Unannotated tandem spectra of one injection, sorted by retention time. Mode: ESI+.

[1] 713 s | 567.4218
327.250;7,567.421;999

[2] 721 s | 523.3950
523.395;999

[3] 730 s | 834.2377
91.057;295,167.055;562,225.042;302,239.094;813,240.095;250,299.061;999,300.061;366,301.058;407,355.069;753,356.070;402,357.067;502,359.027;398,360.028;203,361.025;300

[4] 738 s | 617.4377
325.234;999,326.237;162,327.249;36,617.437;218

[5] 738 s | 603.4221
167.068;63,183.062;93,227.089;59,283.225;133,284.227;122,285.229;82,309.239;59,311.218;149,327.249;91,381.260;825,491.294;80,546.347;66,547.358;999,603.415;657

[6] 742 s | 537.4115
261.161;16,281.294;37,282.278;164,283.224;8,283.281;16,299.305;37,327.249;43,328.252;8,537.410;999

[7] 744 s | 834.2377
91.057;284,167.055;566,225.042;271,239.094;820,240.095;226,285.008;222,299.061;999,300.061;367,301.058;418,355.069;732,356.069;405,357.067;519,359.027;422,361.025;275

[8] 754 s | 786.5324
62.975;66,112.920;71,138.003;63,146.073;68,152.022;62,197.850;61,303.348;67,327.253;150,395.945;68,426.301;65,433.332;70,453.690;65,589.601;69,786.537;999

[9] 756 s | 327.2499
153.069;8,233.035;18,251.046;7,327.249;999

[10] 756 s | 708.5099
439.201;79,495.264;949,551.220;30,551.326;999,607.389;365,663.447;39

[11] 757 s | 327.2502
233.035;6,327.250;999

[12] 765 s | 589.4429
369.260;999,370.263;110,371.276;38,589.442;394

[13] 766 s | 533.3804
245.151;999,263.161;61,286.176;35,311.219;777

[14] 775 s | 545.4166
325.234;999,326.238;175,327.249;58,545.416;430

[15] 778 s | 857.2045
129.894;26,132.898;24,137.100;23,154.044;21,188.220;21,327.252;70,371.281;47,438.684;23,469.049;23,493.221;21,528.043;22,539.018;32,772.190;24,857.202;999

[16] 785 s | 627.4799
283.223;194,327.249;12,341.230;35,385.258;9,591.462;6,627.478;999

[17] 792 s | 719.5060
167.067;358,183.062;999,200.065;414,211.093;642,227.088;526,255.119;277,271.114;635,281.208;514,309.239;771,325.234;424,329.171;259,353.265;460,615.419;284,630.444;806

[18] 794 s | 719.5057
111.041;288,167.067;412,183.062;999,200.065;425,211.093;632,227.088;616,244.091;288,271.114;661,281.207;526,309.239;843,325.233;464,353.265;494,373.198;310,630.444;908

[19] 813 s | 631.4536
123.041;999,139.036;313,141.052;77,142.023;249,156.038;254,167.067;301,183.062;587,237.181;104,253.140;92,265.213;301,281.209;191,295.188;77,411.306;151,542.392;205

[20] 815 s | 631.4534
123.041;999,139.036;313,142.023;282,156.039;274,167.067;284,183.062;556,237.182;95,239.124;87,253.140;89,265.213;290,281.208;193,411.307;157,542.392;177,575.390;97

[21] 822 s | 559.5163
283.222;6,559.514;999

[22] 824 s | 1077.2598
70.934;515,100.037;477,145.962;565,203.109;504,248.138;599,337.172;513,381.684;600,385.282;491,457.014;556,466.864;515,578.542;555,690.629;524,799.454;608,1077.264;999

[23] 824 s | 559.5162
558.499;10,559.437;110,559.514;999

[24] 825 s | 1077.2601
188.037;572,264.924;616,290.984;999,358.082;635,369.394;627,438.466;578,451.170;576,500.180;624,647.412;605,813.108;609,869.103;696,912.647;632,1019.849;648,1064.412;611

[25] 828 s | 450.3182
358.307;190,360.322;960,376.315;39,404.313;84,450.318;999

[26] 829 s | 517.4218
325.234;378,327.250;131,517.421;999

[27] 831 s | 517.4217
325.234;353,327.249;178,517.421;999

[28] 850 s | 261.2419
89.060;333,108.113;205,121.041;188,154.139;202,187.112;241,201.090;517,215.107;371,237.908;736,237.935;537,243.138;330,255.881;999,255.919;416

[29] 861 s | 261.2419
73.039;525,89.060;585,107.070;739,138.859;539,141.184;519,173.097;514,177.835;481,184.795;530,201.128;848,215.143;536,224.898;930,237.909;993,243.103;905,243.138;999

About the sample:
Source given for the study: environmental samples
Instrument: Q Exactive
This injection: material: deep seawater dissolved organic matter; setting: GOSHIP cruise, Pacific, deep water (>500 m)
Study: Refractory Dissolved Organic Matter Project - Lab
